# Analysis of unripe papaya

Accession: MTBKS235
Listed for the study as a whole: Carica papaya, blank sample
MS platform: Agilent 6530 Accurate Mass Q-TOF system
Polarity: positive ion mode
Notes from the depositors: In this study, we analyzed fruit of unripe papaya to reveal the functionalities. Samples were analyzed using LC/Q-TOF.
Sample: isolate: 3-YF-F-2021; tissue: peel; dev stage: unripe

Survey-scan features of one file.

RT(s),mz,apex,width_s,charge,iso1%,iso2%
154,116.974,1.4e3,5,-,-,-
154,294.118,1.2e3,4,-,-,-
154,204.989,1.5e3,5,-,-,-
154,154.967,1.8e3,10,-,-,-
155,100.933,1.5e3,1,-,-,-
155,133.061,2.3e3,16,-,-,-
156,100.937,1.4e3,1,-,-,-
156,241.974,2.3e3,5,-,-,-
156,142.963,2.0e3,8,-,-,-
156,189.124,1.7e3,2,-,-,-
156,126.965,1.4e3,1,-,-,-
157,109.944,1.6e3,7,-,-,-
157,112.958,2.2e3,12,-,-,-
157,99.929,1.3e3,2,-,-,-
157,231.978,1.2e3,1,-,-,-
157,159.968,1.7e3,26,-,-,-
157,154.999,1.4e3,7,-,-,-
158,121.138,1.8e3,19,-,-,-
158,139.050,1.9e3,7,-,-,-
159,126.967,1.4e3,3,-,-,-
159,89.940,1.4e3,27,-,-,-
159,131.932,1.5e3,13,-,-,-
160,186.960,2.8e3,7,-,-,-
160,156.970,1.5e3,11,-,-,-
160,102.012,1.2e3,15,-,-,-
160,88.932,2.4e3,70,-,-,-
160,172.975,2.1e3,11,-,-,-
161,99.927,1.9e3,55,-,-,-
162,142.962,2.3e3,26,-,-,-
162,102.054,1.4e3,6,-,-,-
163,100.934,1.9e3,6,-,-,-
163,244.021,1.6e3,3,-,-,-
163,200.127,1.8e3,6,-,-,-
164,116.976,1.7e3,12,-,-,-
164,76.040,2.2e3,6,-,-,-
164,143.960,1.8e3,19,-,-,-
164,154.971,1.7e3,5,-,-,-
164,259.985,1.5e3,5,-,-,-
164,275.095,1.7e3,8,-,-,-
164,154.997,1.3e3,6,-,-,-
165,199.999,2.6e3,21,-,-,-
165,175.107,2.2e3,8,-,-,-
165,114.981,2.1e3,10,-,-,-
165,238.070,1.6e3,6,-,-,-
165,364.117,1.4e3,4,-,-,-
165,129.969,1.3e3,24,-,-,-
165,130.048,1.2e3,8,-,-,-
166,249.995,1.2e3,4,-,-,-
166,307.583,2.1e3,2,-,-,-
167,116.978,1.8e3,10,-,-,-
167,99.968,1.3e3,37,-,-,-
167,250.000,1.2e3,2,-,-,-
167,124.962,1.3e3,61,-,-,-
168,87.925,2.6e3,89,-,-,-
168,77.502,1.2e3,10,-,-,-
168,126.966,1.4e3,10,-,-,-
168,109.945,1.4e3,11,-,-,-
168,139.967,2.0e3,7,-,-,-
168,247.130,1.2e3,6,-,-,-
168,239.113,1.2e3,2,-,-,-
169,112.958,2.3e3,28,-,-,-
169,172.975,1.9e3,10,-,-,-
169,251.068,1.3e3,4,-,-,-
170,117.935,2.7e3,37,-,-,-
170,312.110,1.5e3,7,-,-,-
170,100.936,1.4e3,3,-,-,-
170,131.930,1.3e3,14,-,-,-
171,186.960,2.7e3,10,-,-,-
171,100.933,1.8e3,2,-,-,-
171,126.966,1.6e3,10,-,-,-
172,133.062,1.6e3,9,-,-,-
172,154.966,1.9e3,6,-,-,-
172,143.960,1.5e3,10,-,-,-
172,122.053,2.5e3,20,-,-,-
172,294.001,1.7e3,5,-,-,-
173,139.966,1.9e3,3,-,-,-
173,156.972,1.6e3,15,-,-,-
174,100.938,1.5e3,3,-,-,-
174,154.970,1.7e3,1,-,-,-
174,116.977,1.5e3,18,-,-,-
174,154.996,1.3e3,4,-,-,-
174,201.005,1.3e3,2,-,-,-
174,388.109,2.1e3,5,-,-,-
174,175.017,1.4e3,22,-,-,-
174,337.160,1.3e3,5,-,-,-
175,139.969,1.4e3,3,-,-,-
175,162.075,1.8e3,7,-,-,-
175,269.110,1.6e3,3,-,-,-
175,207.086,1.5e3,4,-,-,-
175,200.054,2.1e3,3,-,-,-
175,351.175,2.0e3,4,-,-,-
175,331.196,1.3e3,3,-,-,-
175,246.145,1.3e3,2,-,-,-
175,139.049,1.3e3,2,-,-,-
176,428.164,2.2e3,4,-,-,-
176,304.059,2.1e3,4,-,-,-
176,100.934,1.7e3,6,-,-,-
176,175.109,1.3e3,4,-,-,-
176,144.102,1.3e3,2,-,-,-
176,259.092,1.2e3,2,-,-,-
176,84.045,2.2e3,3,-,-,-
176,326.123,2.4e3,3,-,-,-
176,241.153,2.1e3,4,-,-,-
176,152.059,2.0e3,4,-,-,-
176,446.152,1.5e3,4,-,-,-
177,229.975,2.5e3,4,-,-,-
177,114.981,2.1e3,22,-,-,-
177,260.161,2.3e3,5,-,-,-
177,136.065,1.5e3,4,-,-,-
177,381.184,1.2e3,5,-,-,-
177,142.053,1.2e3,3,-,-,-
178,249.994,1.6e3,3,-,-,-
178,277.147,1.2e3,3,-,-,-
178,156.974,1.3e3,5,-,-,-
178,100.937,1.4e3,2,-,-,-
178,77.502,1.5e3,14,-,-,-
178,191.954,1.2e3,4,-,-,-
179,99.970,1.2e3,2,-,-,-
179,109.944,1.3e3,13,-,-,-
179,284.099,1.6e3,5,-,-,-
180,172.974,1.2e3,3,-,-,-
180,186.956,1.7e3,2,-,-,-
181,59.050,1.3e3,5,-,-,-
182,121.139,1.8e3,20,-,-,-
182,249.997,1.7e3,14,-,-,-
182,119.047,1.4e3,5,-,-,-
182,176.025,1.2e3,5,-,-,-
182,130.084,1.3e3,4,-,-,-
183,123.044,2.7e3,4,-,-,-
184,154.967,1.4e3,5,-,-,-
186,200.000,2.1e3,13,-,-,-
186,172.974,1.5e3,6,-,-,-
186,182.984,3.0e3,3,-,-,-
186,176.930,2.3e3,35,-,-,-
186,193.930,1.7e3,23,-,-,-
186,142.052,1.3e3,2,-,-,-
186,149.044,1.3e3,17,-,-,-
186,139.967,1.8e3,14,-,-,-
187,186.960,1.7e3,3,-,-,-
187,959.964,1.7e3,20,-,-,-
187,129.971,1.3e3,5,-,-,-
188,159.968,1.5e3,6,-,-,-
188,111.984,1.9e3,86,-,-,-
188,191.954,1.3e3,17,-,-,-
189,131.930,1.6e3,7,-,-,-
189,156.971,1.2e3,5,-,-,-
191,114.055,2.4e3,6,-,-,-
191,116.978,1.5e3,19,-,-,-
191,109.945,1.5e3,9,-,-,-
191,100.933,1.3e3,3,-,-,-
192,154.966,1.5e3,14,-,-,-
192,143.960,1.3e3,16,-,-,-
194,77.501,1.4e3,5,-,-,-
194,139.965,1.4e3,3,-,-,-
194,156.972,1.2e3,2,-,-,-
194,121.139,1.4e3,11,-,-,-
196,186.960,1.7e3,7,-,-,-
196,139.968,1.6e3,2,-,-,-
197,159.970,1.3e3,3,-,-,-
197,249.995,2.3e3,30,-,-,-
198,204.985,1.2e3,5,-,-,-
198,114.982,1.8e3,18,-,-,-
198,102.013,1.3e3,9,-,-,-
198,154.965,1.3e3,3,-,-,-
198,126.964,1.2e3,10,-,-,-
198,129.970,1.2e3,6,-,-,-
199,143.959,1.5e3,22,-,-,-
200,172.974,1.5e3,11,-,-,-
200,159.970,1.3e3,5,-,-,-
201,159.966,1.4e3,4,-,-,-
201,109.944,1.4e3,27,-,-,-
201,100.935,1.4e3,7,-,-,-
201,89.940,1.3e3,38,-,-,-
202,249.998,1.6e3,4,-,-,-
202,156.971,1.4e3,8,-,-,-
203,175.017,1.4e3,13,-,-,-
203,142.964,1.6e3,9,-,-,-
204,172.972,1.8e3,2,-,-,-
204,159.967,1.4e3,4,-,-,-
205,229.163,2.1e3,2,-,-,-
206,230.989,1.6e3,7,-,-,-
206,122.054,3.0e3,20,-,-,-
207,100.934,1.5e3,8,-,-,-
207,149.044,1.4e3,16,-,-,-
207,276.143,1.3e3,11,-,-,-
207,186.962,1.6e3,6,-,-,-
207,133.066,1.5e3,16,-,-,-
209,172.969,1.6e3,4,-,-,-
209,172.974,1.6e3,7,-,-,-
209,156.970,1.3e3,15,-,-,-
210,122.053,2.7e3,21,-,-,-
210,142.961,1.9e3,7,-,-,-
211,139.967,1.6e3,21,-,-,-
211,114.983,1.5e3,3,-,-,-
211,217.119,1.2e3,5,-,-,-
212,116.978,1.4e3,6,-,-,-
213,133.066,1.3e3,18,-,-,-
214,121.139,1.6e3,17,-,-,-
214,371.144,1.2e3,9,-,-,-
215,191.956,1.3e3,11,-,-,-
